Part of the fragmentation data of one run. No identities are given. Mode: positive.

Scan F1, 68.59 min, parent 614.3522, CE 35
++++ >60%: 595.414 596.451
+++ 25-60%: 553.280 568.248 581.710 597.340
++ 5-25%: 340.276 554.603 561.474 567.516

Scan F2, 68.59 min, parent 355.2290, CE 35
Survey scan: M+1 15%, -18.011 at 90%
++++ >60%: 337.312
++ 5-25%: 313.868
+ <5%: 267.169 313.154 319.249

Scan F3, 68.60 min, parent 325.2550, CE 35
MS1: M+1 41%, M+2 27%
++++ >60%: 269.256
+++ 25-60%: 268.176 307.263
++ 5-25%: 247.219
+ <5%: 213.143

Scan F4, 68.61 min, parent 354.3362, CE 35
++++ >60%: 336.313
+++ 25-60%: 313.102
++ 5-25%: 267.071 313.957 331.035 337.356
+ <5%: 237.151 268.303 295.203 345.174

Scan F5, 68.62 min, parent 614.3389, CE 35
++++ >60%: 596.428
++ 5-25%: 180.055 287.247 483.132 567.860 572.962 578.391 594.920 595.623 597.558

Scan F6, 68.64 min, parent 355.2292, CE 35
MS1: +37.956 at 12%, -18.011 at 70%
++++ >60%: 337.175
+++ 25-60%: 326.392
++ 5-25%: 313.932
+ <5%: 267.115 319.288

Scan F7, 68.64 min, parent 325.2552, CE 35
++++ >60%: 269.179
+++ 25-60%: 268.185 307.263
+ <5%: 109.094 289.183

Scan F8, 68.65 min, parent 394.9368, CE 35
++++ >60%: 377.282
+ <5%: 334.178

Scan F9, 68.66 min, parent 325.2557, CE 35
++++ >60%: 269.239
+++ 25-60%: 268.107 307.255
+ <5%: 289.321

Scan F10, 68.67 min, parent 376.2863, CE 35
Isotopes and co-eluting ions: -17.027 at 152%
++++ >60%: 358.339
+++ 25-60%: 334.978 341.330 359.336
++ 5-25%: 127.048 244.049 249.299 320.283 332.738 352.909

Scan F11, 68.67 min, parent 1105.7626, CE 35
++++ >60%: 431.510 739.924 991.728 1002.229 1009.205 1033.671 1067.918
+++ 25-60%: 563.524 737.529 1077.892

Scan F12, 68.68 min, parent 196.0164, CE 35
++++ >60%: 138.127 154.979
+++ 25-60%: 177.155
++ 5-25%: 139.066 152.053 178.114 184.159
+ <5%: 123.993 135.084 172.962

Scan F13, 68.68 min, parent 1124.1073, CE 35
++++ >60%: 877.881 931.253 991.280 992.264 1103.666
+++ 25-60%: 439.289 779.462 1032.748 1035.022
++ 5-25%: 862.122

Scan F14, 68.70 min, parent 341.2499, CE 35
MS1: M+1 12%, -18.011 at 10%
++++ >60%: 323.274
+ <5%: 120.980 135.080

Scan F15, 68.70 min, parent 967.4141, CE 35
++++ >60%: 949.350
+++ 25-60%: 685.614 850.956 876.516 921.529 939.728 948.654
++ 5-25%: 624.563 926.009 935.561

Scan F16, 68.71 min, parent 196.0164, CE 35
++++ >60%: 138.094 154.866
++ 5-25%: 137.040 139.064 148.987 151.976 177.196 178.111
+ <5%: 124.040 183.156

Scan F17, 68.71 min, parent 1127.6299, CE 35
++++ >60%: 846.797 1117.489
+++ 25-60%: 840.762 996.149
++ 5-25%: 756.570 1073.515

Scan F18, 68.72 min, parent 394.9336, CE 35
++++ >60%: 377.324
++ 5-25%: 376.334
+ <5%: 283.247

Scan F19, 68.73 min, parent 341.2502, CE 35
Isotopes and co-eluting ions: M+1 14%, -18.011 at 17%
++++ >60%: 323.275
++ 5-25%: 135.072 247.258
+ <5%: 305.358

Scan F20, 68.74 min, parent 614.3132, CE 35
++++ >60%: 595.340 596.471
+++ 25-60%: 521.019 578.333 579.607 597.313
++ 5-25%: 307.343 359.174 554.213 571.339

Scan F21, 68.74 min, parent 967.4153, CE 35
++++ >60%: 921.206 930.414 958.482 963.768
+++ 25-60%: 624.917 669.709 849.073 912.799 931.806 949.324

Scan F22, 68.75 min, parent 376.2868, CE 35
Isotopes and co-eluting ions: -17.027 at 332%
++++ >60%: 358.391
+++ 25-60%: 334.779 341.333
++ 5-25%: 312.691 327.116 332.784 340.276 353.140 355.927 359.225

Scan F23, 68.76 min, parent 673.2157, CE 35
++++ >60%: 655.349
++ 5-25%: 225.081 411.386 568.161 584.120 585.562 626.696 628.962 654.499 656.284

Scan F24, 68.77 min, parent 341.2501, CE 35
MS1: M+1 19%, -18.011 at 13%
++++ >60%: 323.268
+ <5%: 121.037 135.052 247.281

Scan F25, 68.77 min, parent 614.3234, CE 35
++++ >60%: 596.285
+++ 25-60%: 595.502
++ 5-25%: 420.269 469.290 480.507 499.788 521.308 576.393 577.673 597.370

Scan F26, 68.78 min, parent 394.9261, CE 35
++++ >60%: 377.391
++ 5-25%: 376.345

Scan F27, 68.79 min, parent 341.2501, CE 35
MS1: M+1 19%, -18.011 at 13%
++++ >60%: 323.262 324.297
+ <5%: 121.051 147.010 247.241 248.300

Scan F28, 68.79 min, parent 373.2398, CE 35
++++ >60%: 355.332
+++ 25-60%: 354.431
++ 5-25%: 279.164 327.110 337.274 351.933 356.439 357.271 363.409 364.445

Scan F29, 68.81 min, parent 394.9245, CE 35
++++ >60%: 377.385

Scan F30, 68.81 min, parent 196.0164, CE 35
++++ >60%: 138.084 154.966
++ 5-25%: 139.110 151.956 177.060 178.195 184.102
+ <5%: 89.076 151.086 153.101

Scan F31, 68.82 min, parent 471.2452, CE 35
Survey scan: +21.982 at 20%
++++ >60%: 430.202
+++ 25-60%: 218.007
++ 5-25%: 425.419 429.067 435.386 447.101 447.787 452.898 453.502
+ <5%: 426.416

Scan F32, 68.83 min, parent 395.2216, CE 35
++++ >60%: 377.428
+ <5%: 295.368 349.262 353.760 367.050

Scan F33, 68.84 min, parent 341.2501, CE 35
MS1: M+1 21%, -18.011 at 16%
++++ >60%: 325.299
++ 5-25%: 324.342
+ <5%: 307.312

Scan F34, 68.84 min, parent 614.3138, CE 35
++++ >60%: 596.375
+++ 25-60%: 595.448
++ 5-25%: 221.183 539.597 553.560 556.568 567.592 568.860 591.197 597.201

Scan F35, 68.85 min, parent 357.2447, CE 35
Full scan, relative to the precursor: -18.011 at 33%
++++ >60%: 339.325
++ 5-25%: 245.187 315.778 321.265
+ <5%: 268.794

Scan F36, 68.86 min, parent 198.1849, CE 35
++++ >60%: 83.035 96.975
+++ 25-60%: 68.940 81.028 93.101 94.999 107.046 110.914 114.065 121.057

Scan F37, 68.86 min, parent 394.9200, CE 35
++++ >60%: 377.323
++ 5-25%: 376.343

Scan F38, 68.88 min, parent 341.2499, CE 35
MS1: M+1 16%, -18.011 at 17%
++++ >60%: 325.329
+ <5%: 307.257

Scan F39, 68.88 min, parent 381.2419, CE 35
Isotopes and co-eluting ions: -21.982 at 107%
++++ >60%: 363.238
++ 5-25%: 335.403
+ <5%: 340.029

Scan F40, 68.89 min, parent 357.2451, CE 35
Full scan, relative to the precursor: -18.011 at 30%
++++ >60%: 339.321
++ 5-25%: 263.193 321.249 340.413
+ <5%: 245.269 283.228 315.816 348.306

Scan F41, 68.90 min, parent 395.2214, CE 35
++++ >60%: 377.300
++ 5-25%: 376.329
+ <5%: 300.951 378.457

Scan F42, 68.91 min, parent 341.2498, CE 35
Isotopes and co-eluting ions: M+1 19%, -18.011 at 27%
++++ >60%: 325.318
+ <5%: 307.342

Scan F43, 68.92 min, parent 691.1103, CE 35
++++ >60%: 673.185
+++ 25-60%: 654.742 669.350 672.489
++ 5-25%: 344.795 401.203 634.324 641.352 644.940 681.701

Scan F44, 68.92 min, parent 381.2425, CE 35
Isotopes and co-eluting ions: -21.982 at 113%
++++ >60%: 363.299
++ 5-25%: 362.324
+ <5%: 339.875 352.392

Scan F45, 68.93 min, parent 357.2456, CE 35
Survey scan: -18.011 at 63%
++++ >60%: 339.346
++ 5-25%: 315.865 321.298
+ <5%: 263.294

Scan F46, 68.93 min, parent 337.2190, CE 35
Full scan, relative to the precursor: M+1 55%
++++ >60%: 319.284
++ 5-25%: 199.055 213.166 243.219 279.202 309.284
+ <5%: 160.985 180.996 227.217 295.361

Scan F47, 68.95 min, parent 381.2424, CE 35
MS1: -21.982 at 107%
++++ >60%: 363.417
+++ 25-60%: 362.690
+ <5%: 323.233 339.984 360.381

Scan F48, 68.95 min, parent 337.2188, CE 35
++++ >60%: 319.248
++ 5-25%: 145.145 199.071 243.167 255.177 279.193 309.368
+ <5%: 187.198 261.294 281.308

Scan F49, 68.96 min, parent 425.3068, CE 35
++++ >60%: 406.842
+++ 25-60%: 365.354
++ 5-25%: 253.257 367.256 369.230 379.418 381.346 383.397 384.042 415.893

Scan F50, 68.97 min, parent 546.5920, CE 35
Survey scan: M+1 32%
++++ >60%: 295.904 528.594
+++ 25-60%: 294.300 499.705 504.928 509.619 529.470
++ 5-25%: 469.974 501.230 537.109

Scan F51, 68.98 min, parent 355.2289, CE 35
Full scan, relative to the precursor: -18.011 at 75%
++++ >60%: 326.379 337.315
++ 5-25%: 313.733 327.403
+ <5%: 243.230 319.354

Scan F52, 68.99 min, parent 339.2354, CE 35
++++ >60%: 321.333
++ 5-25%: 149.052 311.281 320.716
+ <5%: 187.129 227.186 257.289 279.201 297.229 303.059

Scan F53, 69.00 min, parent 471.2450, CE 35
++++ >60%: 430.110
+++ 25-60%: 217.897 447.508
++ 5-25%: 176.910 247.818 429.483 446.432 448.306 453.436 462.158

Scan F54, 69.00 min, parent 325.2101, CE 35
++++ >60%: 268.195 269.166
+++ 25-60%: 307.191
++ 5-25%: 247.234

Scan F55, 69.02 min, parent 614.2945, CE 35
++++ >60%: 595.469 596.337
+++ 25-60%: 567.880 581.680 597.420
++ 5-25%: 237.168 521.214 553.455 563.957 584.676

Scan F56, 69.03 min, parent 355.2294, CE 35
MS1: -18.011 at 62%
++++ >60%: 337.282
++ 5-25%: 243.228 313.766
+ <5%: 267.129 319.370

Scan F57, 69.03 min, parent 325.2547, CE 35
++++ >60%: 269.206
+++ 25-60%: 268.157 307.180
+ <5%: 171.001 225.158 296.948

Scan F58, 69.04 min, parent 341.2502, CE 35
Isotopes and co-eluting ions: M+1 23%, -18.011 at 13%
++++ >60%: 324.323
+++ 25-60%: 314.353 323.294
++ 5-25%: 135.087
+ <5%: 121.083

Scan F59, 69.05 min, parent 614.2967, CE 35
++++ >60%: 596.462
+++ 25-60%: 335.243 367.270 595.721 597.238
++ 5-25%: 485.499 496.834 589.548 591.465 599.355

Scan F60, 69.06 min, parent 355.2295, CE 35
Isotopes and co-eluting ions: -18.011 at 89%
++++ >60%: 326.386 337.285
++ 5-25%: 313.920 319.240 327.349
+ <5%: 243.198 267.027 313.254

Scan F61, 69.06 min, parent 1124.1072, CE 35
++++ >60%: 678.625 695.852 873.307 961.816 984.615 1035.367 1079.883
+++ 25-60%: 879.127
++ 5-25%: 810.907 992.008

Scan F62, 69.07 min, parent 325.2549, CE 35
++++ >60%: 269.166
+++ 25-60%: 268.216 307.247
++ 5-25%: 247.239
+ <5%: 123.099 169.042

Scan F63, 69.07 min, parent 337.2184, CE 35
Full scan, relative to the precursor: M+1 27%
++++ >60%: 319.195
++ 5-25%: 173.141 181.184 213.267 227.135 241.100 243.216 279.280 295.279 309.185

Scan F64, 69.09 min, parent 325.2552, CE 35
++++ >60%: 269.186
+++ 25-60%: 268.179 307.276
++ 5-25%: 247.207
+ <5%: 95.065 157.131 211.173 213.139 289.226

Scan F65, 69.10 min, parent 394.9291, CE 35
++++ >60%: 377.315
+++ 25-60%: 376.439

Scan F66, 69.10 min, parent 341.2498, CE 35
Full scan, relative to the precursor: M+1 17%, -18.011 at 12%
++++ >60%: 323.269 324.322
+ <5%: 109.003 161.081 247.100 306.281

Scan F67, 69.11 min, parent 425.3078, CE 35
++++ >60%: 407.383
++ 5-25%: 223.200 253.138 295.122 296.872 310.370 331.194 337.352 365.333 404.423

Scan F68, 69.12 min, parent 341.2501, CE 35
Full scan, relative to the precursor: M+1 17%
++++ >60%: 323.268
++ 5-25%: 247.314

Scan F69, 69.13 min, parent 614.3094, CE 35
++++ >60%: 595.211 595.927 596.620
+++ 25-60%: 567.499 568.352
++ 5-25%: 295.142 309.271 399.395 560.958 597.394

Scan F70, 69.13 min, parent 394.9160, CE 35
++++ >60%: 377.400
+ <5%: 265.179 335.330 337.165 352.660 359.114

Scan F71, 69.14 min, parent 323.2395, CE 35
++++ >60%: 305.313
+++ 25-60%: 245.160
++ 5-25%: 121.123 163.128 183.054 247.300 268.121 277.172 287.250 308.348

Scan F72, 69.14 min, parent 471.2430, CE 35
++++ >60%: 217.945 430.088
+++ 25-60%: 447.717 453.325
++ 5-25%: 384.328 397.110 425.260 429.391 435.413 463.049

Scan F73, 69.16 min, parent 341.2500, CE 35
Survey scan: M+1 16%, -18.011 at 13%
++++ >60%: 323.272
++ 5-25%: 247.269
+ <5%: 135.120

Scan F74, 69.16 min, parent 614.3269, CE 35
++++ >60%: 595.570 596.381
+++ 25-60%: 567.764 568.476 578.184
++ 5-25%: 340.354 396.248 570.782 573.102 597.162

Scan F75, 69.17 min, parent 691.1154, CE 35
++++ >60%: 672.376 673.423
+++ 25-60%: 591.570 648.338 655.596 659.068
++ 5-25%: 548.605 615.895 645.023 647.084

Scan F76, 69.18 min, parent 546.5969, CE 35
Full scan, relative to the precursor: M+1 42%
++++ >60%: 528.392
+++ 25-60%: 500.303 529.222 534.460
++ 5-25%: 291.048 315.179 475.251 502.157 505.037 531.522

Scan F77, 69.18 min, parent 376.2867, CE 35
++++ >60%: 358.297
+++ 25-60%: 334.899 341.333
++ 5-25%: 304.107 313.292 316.277 327.763 333.656 340.098 359.332

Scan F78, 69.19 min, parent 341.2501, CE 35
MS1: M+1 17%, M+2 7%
++++ >60%: 323.249
++ 5-25%: 247.312
+ <5%: 135.082 146.950

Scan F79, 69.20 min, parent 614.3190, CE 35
++++ >60%: 595.577 596.392
+++ 25-60%: 573.911 597.224
++ 5-25%: 463.176 544.610 564.993 570.861 587.057 604.640

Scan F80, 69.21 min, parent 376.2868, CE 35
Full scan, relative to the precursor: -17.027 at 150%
++++ >60%: 358.350
+++ 25-60%: 312.765 334.683 341.296 359.287
++ 5-25%: 320.913 335.395 352.955 363.720 367.307

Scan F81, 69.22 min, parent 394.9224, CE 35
++++ >60%: 377.312
++ 5-25%: 376.296

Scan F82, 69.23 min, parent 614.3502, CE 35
++++ >60%: 595.642 596.517
+++ 25-60%: 572.824 587.240 597.463
++ 5-25%: 236.852 265.273 509.450 581.572 582.986

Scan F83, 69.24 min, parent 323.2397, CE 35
++++ >60%: 305.265
++ 5-25%: 107.098 121.055 149.160 169.187 183.040 197.075 268.244 281.193 287.302

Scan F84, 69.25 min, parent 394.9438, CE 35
++++ >60%: 377.329
++ 5-25%: 376.380
+ <5%: 337.328

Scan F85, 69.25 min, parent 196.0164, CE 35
++++ >60%: 138.055 154.868
++ 5-25%: 124.044 139.060 151.930 167.147 177.152 178.162
+ <5%: 151.060 186.802

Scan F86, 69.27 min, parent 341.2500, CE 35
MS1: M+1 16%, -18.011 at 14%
++++ >60%: 325.325
++ 5-25%: 314.362
+ <5%: 307.236

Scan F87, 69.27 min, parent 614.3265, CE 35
++++ >60%: 596.417
+++ 25-60%: 595.452
++ 5-25%: 314.326 335.326 377.394 518.280 568.107 570.398 597.240 605.748

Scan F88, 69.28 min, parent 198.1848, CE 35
++++ >60%: 83.043 96.944
+++ 25-60%: 69.061 81.047 92.942 95.096 106.887 110.982 114.071 121.081

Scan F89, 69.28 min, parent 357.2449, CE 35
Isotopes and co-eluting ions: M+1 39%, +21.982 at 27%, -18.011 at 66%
++++ >60%: 339.396
++ 5-25%: 321.393
+ <5%: 245.261 263.234 296.341 311.220 315.952

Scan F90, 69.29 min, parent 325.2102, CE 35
++++ >60%: 268.199 269.184
+++ 25-60%: 307.241
++ 5-25%: 247.291
+ <5%: 212.081 213.118

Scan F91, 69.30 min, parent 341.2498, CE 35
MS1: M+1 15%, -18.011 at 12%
++++ >60%: 325.308
+ <5%: 307.270

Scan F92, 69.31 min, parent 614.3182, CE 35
++++ >60%: 596.334
+++ 25-60%: 595.527
++ 5-25%: 375.096 521.361 552.262 553.393 567.774 577.649 578.770 597.282

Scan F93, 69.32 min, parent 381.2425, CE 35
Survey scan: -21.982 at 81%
++++ >60%: 363.385
+ <5%: 335.328 339.752

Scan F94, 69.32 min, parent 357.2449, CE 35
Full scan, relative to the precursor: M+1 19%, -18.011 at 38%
++++ >60%: 339.301
+++ 25-60%: 338.402
++ 5-25%: 321.298
+ <5%: 263.323 314.147 315.883

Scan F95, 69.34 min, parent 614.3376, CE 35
++++ >60%: 595.749 596.440
+++ 25-60%: 308.295 482.154 573.232 578.187 592.361 597.394 604.676
++ 5-25%: 606.503

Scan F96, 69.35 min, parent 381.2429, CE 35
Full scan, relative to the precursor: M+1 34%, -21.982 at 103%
++++ >60%: 363.241
++ 5-25%: 339.834
+ <5%: 335.206

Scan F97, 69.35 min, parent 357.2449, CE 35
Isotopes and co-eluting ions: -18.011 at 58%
++++ >60%: 339.348
++ 5-25%: 245.192 315.681 321.325
+ <5%: 328.376

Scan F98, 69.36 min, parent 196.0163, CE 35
++++ >60%: 138.070 154.911
++ 5-25%: 135.110 137.124 138.971 152.960 172.881 177.109 178.133 184.207

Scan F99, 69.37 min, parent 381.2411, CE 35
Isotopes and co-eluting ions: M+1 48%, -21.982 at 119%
++++ >60%: 363.341
++ 5-25%: 335.057 362.658

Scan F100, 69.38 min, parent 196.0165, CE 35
++++ >60%: 138.076 154.857
++ 5-25%: 124.020 138.972 152.039 153.011 177.148 178.161 184.139
+ <5%: 120.997

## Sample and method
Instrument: LTQ-FT (Thermo Fisher Scientific)
Run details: blank injection
Project: LC-MS analysis of parsley
